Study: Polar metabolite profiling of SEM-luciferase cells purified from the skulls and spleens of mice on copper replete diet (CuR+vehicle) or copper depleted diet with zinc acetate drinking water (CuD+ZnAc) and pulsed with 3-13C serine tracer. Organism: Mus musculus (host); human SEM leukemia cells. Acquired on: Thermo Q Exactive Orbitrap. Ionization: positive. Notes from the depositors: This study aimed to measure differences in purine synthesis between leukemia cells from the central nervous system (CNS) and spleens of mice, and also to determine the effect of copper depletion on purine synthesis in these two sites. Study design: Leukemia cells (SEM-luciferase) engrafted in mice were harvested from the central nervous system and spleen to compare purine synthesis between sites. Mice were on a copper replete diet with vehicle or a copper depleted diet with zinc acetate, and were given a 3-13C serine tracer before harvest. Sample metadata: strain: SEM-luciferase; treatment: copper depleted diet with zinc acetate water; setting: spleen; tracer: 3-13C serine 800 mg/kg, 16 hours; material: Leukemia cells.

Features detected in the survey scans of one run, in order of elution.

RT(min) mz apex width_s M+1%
6.30 282.123 2.1e5 29 -
6.30 245.072 1.9e5 8 -
6.30 353.308 1.8e5 84 -
6.30 350.288 1.4e5 6 -
6.32 702.979 5.0e5 20 -
6.32 547.093 4.1e5 14 -
6.32 173.081 3.7e5 15 -
6.32 518.223 3.3e5 93 -
6.32 569.075 2.7e5 14 -
6.32 389.012 2.5e5 25 -
6.32 121.064 2.3e5 14 -
6.32 160.096 2.3e5 28 -
6.32 380.318 2.1e5 72 -
6.32 254.102 2.1e5 13 -
6.32 193.001 2.1e5 70 -
6.32 194.112 1.7e5 12 -
6.32 87.044 1.5e5 12 -
6.32 371.039 1.5e5 13 -
6.32 650.434 1.4e5 31 -
6.32 109.101 1.4e5 57 -
6.32 366.281 1.3e5 65 -
6.32 196.096 1.3e5 6 -
6.34 382.115 7.5e5 25 -
6.34 221.110 6.2e5 31 -
6.34 141.018 4.4e5 17 -
6.34 256.086 3.5e5 17 -
6.34 746.572 2.9e5 75 -
6.34 182.164 2.7e5 80 -
6.34 150.997 2.2e5 14 -
6.34 247.160 2.1e5 163 -
6.34 152.070 2.1e5 91 -
6.34 117.102 1.9e5 178 -
6.34 813.652 1.9e5 81 -
6.34 388.235 1.8e5 67 -
6.34 783.540 1.7e5 57 -
6.34 137.059 1.7e5 9 -
6.34 368.297 1.6e5 74 -
6.34 308.031 1.6e5 15 -
6.34 769.525 1.5e5 12 -
6.34 142.122 1.5e5 65 -
6.34 164.070 1.5e5 8 -
6.34 210.059 1.3e5 23 -
6.34 247.087 1.2e5 15 -
6.36 301.041 8.1e5 24 -
6.36 380.129 7.9e5 13 27
6.36 367.031 4.7e5 25 -
6.36 263.057 4.5e5 21 -
6.36 294.072 4.5e5 58 -
6.36 431.359 4.2e5 68 -
6.36 162.103 3.1e5 18 -
6.36 435.194 2.6e5 84 -
6.36 203.061 1.8e5 59 -
6.36 138.075 1.8e5 33 -
6.36 370.312 1.8e5 40 -
6.36 369.021 1.8e5 15 -
6.36 483.379 1.6e5 14 -
6.36 768.558 1.6e5 33 -
6.36 118.090 1.5e5 29 -
6.36 402.108 1.4e5 10 -
6.36 144.138 1.4e5 28 -
6.37 146.080 7.4e5 16 -
6.37 438.195 3.1e5 88 -
6.37 750.374 2.9e5 26 -
6.37 283.165 2.4e5 81 -
6.37 210.194 1.5e5 74 -
6.37 242.170 1.5e5 12 -
6.37 752.374 1.5e5 39 -
6.37 228.227 1.3e5 29 -
6.37 790.591 1.3e5 16 -
6.37 225.068 1.3e5 14 -
6.37 200.183 1.3e5 115 -
6.39 189.086 6.8e5 20 -
6.39 442.338 2.3e5 88 -
6.39 161.091 1.8e5 17 -
6.39 164.119 1.3e5 13 -
6.41 286.239 6.5e5 87 -
6.41 119.085 1.9e5 16 -
6.41 308.057 1.5e5 25 -
6.41 115.086 1.1e5 17 -
6.43 156.065 1.2e5 7 -
6.45 160.132 7.8e5 24 -
6.45 411.355 2.2e5 83 -
6.45 245.188 1.9e5 73 -
6.45 328.096 1.9e5 75 -
6.45 796.510 1.4e5 9 -
6.45 498.053 1.3e5 16 -
6.45 137.065 1.2e5 9 -
6.47 247.081 1.8e5 44 -
6.47 250.172 1.6e5 33 -
6.47 150.127 1.5e5 43 -
6.47 306.036 1.5e5 10 -
6.47 102.091 1.5e5 37 -
6.47 744.556 1.5e5 18 -
6.47 210.183 1.3e5 23 -
6.47 192.086 1.2e5 10 -
6.49 136.086 2.0e5 8 -
6.49 329.034 2.0e5 24 -
6.49 347.042 1.9e5 24 -
6.49 456.891 1.9e5 40 -
6.49 371.094 1.8e5 13 -
6.49 280.153 1.6e5 61 -
6.49 118.081 1.4e5 37 -
6.49 796.589 1.4e5 30 -
6.49 324.203 1.2e5 12 -
6.49 126.054 1.2e5 12 -
6.49 439.356 1.1e5 20 -
6.49 702.504 1.0e5 10 -
6.51 461.332 2.9e5 106 -
6.51 429.263 2.3e5 83 -
6.51 197.137 1.9e5 20 -
6.51 144.101 1.8e5 43 -
6.51 86.060 1.2e5 15 -
6.51 416.325 1.0e5 18 -
6.51 368.080 9.2e4 9 -
6.51 230.135 8.7e4 13 -
6.53 275.066 7.2e5 29 -
6.53 385.054 3.8e5 25 -
6.53 207.015 2.9e5 78 -
6.53 236.993 2.6e5 43 -
6.53 750.526 2.1e5 32 -
6.53 242.207 1.3e5 25 -
6.53 350.289 1.3e5 45 -
6.53 312.264 1.3e5 18 -
6.53 89.107 1.1e5 36 -
6.53 214.142 1.1e5 21 -
6.55 173.091 4.0e5 17 -
6.55 163.109 2.3e5 20 -
6.55 703.541 2.2e5 81 -
6.55 486.326 2.0e5 42 -
6.55 244.073 1.6e5 53 -
6.55 162.167 1.6e5 13 -
6.55 209.011 1.3e5 16 -
6.55 173.132 1.1e5 16 -
6.55 120.090 1.1e5 13 -
6.55 138.048 1.1e5 16 -
6.57 234.092 7.8e5 46 -
6.57 342.087 1.9e5 32 -
6.57 162.122 1.7e5 14 -
6.59 309.029 1.9e5 32 -
6.59 266.165 1.5e5 29 -
6.59 134.081 1.5e5 15 -
6.59 138.066 1.2e5 7 -
6.59 836.885 1.1e5 12 -
6.59 140.070 9.9e4 9 -
6.61 174.997 2.4e5 40 -
6.61 222.109 1.5e5 16 -
6.61 88.109 1.3e5 14 -
6.61 407.088 1.2e5 6 -
6.61 277.080 9.5e4 8 -
6.63 249.102 4.4e5 23 -
6.63 363.075 2.1e5 28 -
6.63 128.953 1.8e5 29 -
6.63 441.921 1.5e5 27 -
6.63 277.031 1.3e5 16 -
6.63 136.086 1.1e5 5 -
6.63 449.311 1.1e5 9 -
6.63 380.099 1.1e5 10 -
6.63 165.087 1.0e5 7 -
6.64 247.123 2.5e5 12 -
6.64 251.982 2.3e5 36 -
6.64 191.102 2.3e5 14 -
6.64 213.121 2.2e5 43 -
6.64 597.937 2.1e5 13 -
6.64 137.082 1.6e5 6 -
6.64 118.090 1.4e5 21 -
6.64 378.151 1.0e5 10 -
6.64 219.054 8.4e4 9 -
6.66 98.071 5.9e5 3 -
6.66 85.076 5.2e5 5 -
6.66 345.065 3.2e5 22 -
6.66 428.059 2.1e5 6 -
6.66 112.075 1.6e5 62 -
6.66 359.237 1.1e5 5 -
6.66 125.107 9.2e4 9 -
6.68 252.102 8.1e5 57 -
6.68 214.069 3.0e5 29 -
6.68 255.002 1.6e5 31 -
6.68 130.086 1.4e5 38 -
6.68 147.022 1.4e5 21 -
6.68 288.218 1.3e5 20 -
6.68 156.986 1.2e5 12 -
6.68 184.132 1.1e5 8 -
6.70 208.167 1.8e5 80 -
6.70 796.511 1.2e5 6 -
6.70 190.034 1.0e5 8 -
6.70 244.148 1.0e5 7 -
6.72 88.114 1.2e5 6 -
6.74 172.066 5.5e5 17 -
6.74 444.283 2.3e5 74 -
6.74 242.170 1.6e5 44 -
6.74 186.148 1.5e5 45 -
6.74 269.203 1.4e5 10 -
6.74 163.132 1.2e5 63 -
6.76 149.026 2.3e5 18 -
6.76 185.055 1.8e5 18 -
6.76 199.143 1.5e5 12 -
6.76 135.101 1.4e5 23 -
6.76 457.294 1.4e5 31 -
6.76 398.107 1.1e5 12 -
6.76 709.483 9.7e4 10 -
